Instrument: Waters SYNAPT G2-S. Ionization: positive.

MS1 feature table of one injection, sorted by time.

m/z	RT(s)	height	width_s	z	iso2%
240.917	314	2.3e2	5	-	-
182.984	314	1.8e2	7	-	-
372.910	314	1.6e2	12	-	-
310.920	315	4.5e2	9	-	-
424.848	315	3.8e2	62	-	-
366.887	315	3.7e2	9	-	-
235.980	315	3.4e2	7	-	-
281.968	315	3.4e2	26	-	-
474.823	315	3.0e2	13	-	-
226.951	315	3.0e2	10	-	-
286.915	315	2.8e2	6	-	-
274.933	316	4.1e2	9	-	-
228.935	316	4.1e2	13	-	-
352.911	316	3.5e2	27	-	-
387.898	316	3.1e2	17	-	-
506.316	316	2.4e2	15	-	-
190.932	316	2.4e2	12	-	-
330.932	316	2.3e2	7	-	-
243.947	317	4.6e2	14	-	-
195.970	317	3.4e2	13	-	-
322.910	317	3.3e2	16	-	-
272.886	317	3.2e2	29	-	-
250.927	317	3.1e2	12	-	-
636.780	317	1.7e2	10	-	-
498.834	318	5.0e2	17	-	-
327.916	318	4.6e2	10	-	-
432.876	318	3.5e2	14	-	-
215.993	318	3.2e2	34	-	-
406.874	318	3.1e2	7	-	-
255.936	318	2.7e2	24	-	-
550.341	318	2.1e2	14	-	-
494.882	318	2.1e2	14	-	-
416.843	318	2.0e2	9	-	-
219.427	318	1.8e2	6	-	-
452.846	319	5.2e2	28	-	-
448.879	319	4.6e2	50	-	-
204.926	319	3.7e2	46	-	-
294.919	319	3.6e2	28	-	-
462.860	319	2.5e2	8	-	-
540.819	319	2.3e2	8	-	-
134.039	319	1.8e2	9	-	-
380.897	320	4.9e2	34	-	-
346.902	320	4.0e2	30	-	-
525.841	320	3.8e2	11	-	-
302.890	320	2.9e2	11	-	-
158.973	320	2.4e2	5	-	-
136.985	320	2.3e2	10	-	-
430.869	321	5.5e2	6	-	-
361.888	321	5.1e2	50	-	-
283.929	321	4.3e2	35	-	-
454.854	321	4.1e2	9	-	-
388.844	321	3.0e2	7	-	-
552.796	321	2.9e2	37	-	-
290.076	321	2.8e2	13	-	-
464.845	321	2.6e2	17	-	-
440.869	321	2.5e2	6	-	-
266.920	321	2.2e2	11	-	-
244.949	322	5.5e2	23	-	-
213.955	322	4.1e2	20	-	-
447.868	322	3.8e2	9	-	-
208.969	322	2.9e2	22	-	-
170.096	322	2.5e2	16	-	-
401.236	322	2.3e2	18	-	-
222.002	322	2.3e2	21	-	-
256.964	322	2.0e2	15	-	-
374.902	322	1.9e2	10	-	-
256.917	323	4.9e2	12	-	-
398.896	323	4.1e2	45	-	-
301.919	323	4.0e2	18	-	-
346.929	323	3.6e2	10	-	-
335.167	323	3.2e2	17	-	-
455.856	323	2.8e2	14	-	-
361.885	324	5.3e2	18	-	-
268.961	324	5.0e2	8	-	-
329.926	324	4.4e2	14	-	-
220.941	324	3.8e2	9	-	-
512.818	324	3.7e2	22	-	-
279.908	324	3.4e2	22	-	-
416.866	324	3.3e2	9	-	-
138.976	324	3.2e2	23	-	-
146.968	324	2.6e2	12	-	-
229.934	324	2.6e2	18	-	-
179.065	324	2.4e2	14	-	-
577.811	324	2.3e2	34	-	-
406.899	324	2.3e2	22	-	-
190.974	324	2.1e2	8	-	-
195.005	324	1.9e2	13	-	-
413.265	324	1.8e2	8	-	-
354.872	326	4.8e2	26	-	-
264.930	326	3.5e2	21	-	-
492.839	326	2.7e2	12	-	-
265.972	326	2.4e2	16	-	-
182.988	326	2.4e2	21	-	-
251.959	327	5.7e2	17	-	-
192.977	327	3.7e2	8	-	-
516.842	327	3.6e2	24	-	-
214.925	327	3.3e2	8	-	-
210.987	327	3.0e2	7	-	-
361.895	327	2.9e2	7	-	-
246.945	327	2.8e2	9	-	-
240.925	327	2.6e2	8	-	-
467.245	327	2.4e2	15	-	-
272.943	328	5.9e2	14	-	-
206.006	328	4.0e2	39	-	-
290.073	328	3.6e2	5	-	-
314.926	328	3.4e2	13	-	-
404.869	328	3.4e2	33	-	-
405.896	328	3.2e2	18	-	-
172.018	328	2.8e2	11	-	-
374.896	328	2.6e2	6	-	-
322.905	328	2.3e2	9	-	-
336.937	328	2.3e2	12	-	-
440.883	328	2.1e2	8	-	-
280.913	328	2.0e2	10	-	-
167.479	329	4.6e2	13	-	-
208.991	329	4.4e2	40	-	-
316.907	329	3.3e2	18	-	-
394.885	329	3.3e2	15	-	-
371.903	329	3.1e2	55	-	-
400.893	329	3.0e2	17	-	-
500.846	329	2.9e2	19	-	-
105.004	329	2.6e2	11	-	-
114.972	329	2.2e2	5	-	-
345.929	330	4.9e2	65	-	-
426.847	330	3.5e2	24	-	-
172.978	330	2.8e2	10	-	-
212.919	330	2.7e2	15	-	-
280.940	330	2.2e2	14	-	-
286.962	330	2.0e2	6	-	-
342.895	331	5.6e2	32	-	-
372.900	331	4.2e2	21	-	-
354.874	331	4.1e2	37	-	-
320.928	331	4.1e2	16	-	-
243.438	331	3.4e2	14	-	-
228.923	331	3.4e2	14	-	-
118.980	331	2.8e2	31	-	-
460.872	331	2.2e2	13	-	-
112.956	331	1.7e2	7	-	-
414.856	332	5.7e2	3	-	-
355.926	332	4.2e2	45	-	-
398.908	332	3.9e2	12	-	-
378.905	332	3.9e2	12	-	-
499.832	332	3.2e2	28	-	-
428.869	332	2.9e2	21	-	-
191.990	332	2.8e2	19	-	-
396.907	332	2.6e2	13	-	-
329.890	332	2.6e2	12	-	-
407.952	332	2.5e2	31	-	-
148.019	332	2.4e2	10	-	-
265.932	332	2.3e2	7	-	-
438.894	332	2.2e2	11	-	-
311.939	332	2.0e2	7	-	-
251.914	333	5.4e2	8	-	-
354.858	333	4.1e2	18	-	-
212.932	333	3.2e2	75	-	-
423.220	333	3.2e2	19	-	-
206.938	333	2.9e2	15	-	-
410.858	333	2.6e2	10	-	-
338.878	333	2.5e2	8	-	-
346.927	333	2.4e2	7	-	-
480.852	333	2.3e2	10	-	-
562.794	333	2.2e2	7	-	-
434.845	334	3.5e2	9	-	-
200.974	334	2.9e2	24	-	-
379.194	334	2.6e2	44	-	-
400.905	334	2.5e2	10	-	-
145.020	334	2.4e2	6	-	-
190.980	334	2.2e2	10	-	-
366.890	335	4.2e2	10	-	-
167.976	335	3.1e2	8	-	-
508.862	335	3.0e2	11	-	-
131.930	335	2.5e2	17	-	-
431.829	335	2.4e2	16	-	-
132.013	335	2.1e2	6	-	-
434.908	335	1.9e2	12	-	-
413.867	335	1.7e2	7	-	-
328.876	336	4.9e2	7	-	-
399.856	336	4.8e2	25	-	-
490.846	336	4.5e2	43	-	-
354.888	336	4.2e2	28	-	-
280.912	336	4.1e2	13	-	-
406.917	336	3.9e2	25	-	-
219.925	336	2.5e2	22	-	-
510.859	336	2.4e2	11	-	-
202.939	336	2.3e2	5	-	-
396.878	336	1.7e2	11	-	-
274.931	337	5.5e2	39	-	-
279.910	337	3.8e2	22	-	-
454.898	337	3.5e2	22	-	-
538.862	337	3.0e2	61	-	-
292.933	337	3.0e2	7	-	-
238.985	337	2.4e2	14	-	-
374.866	337	2.0e2	19	-	-
226.952	338	4.3e2	22	-	-
438.880	338	3.6e2	11	-	-
447.864	338	3.6e2	68	-	-
255.935	338	3.2e2	12	-	-
420.888	338	3.0e2	26	-	-
492.820	338	2.7e2	13	-	-
570.799	338	2.0e2	7	-	-
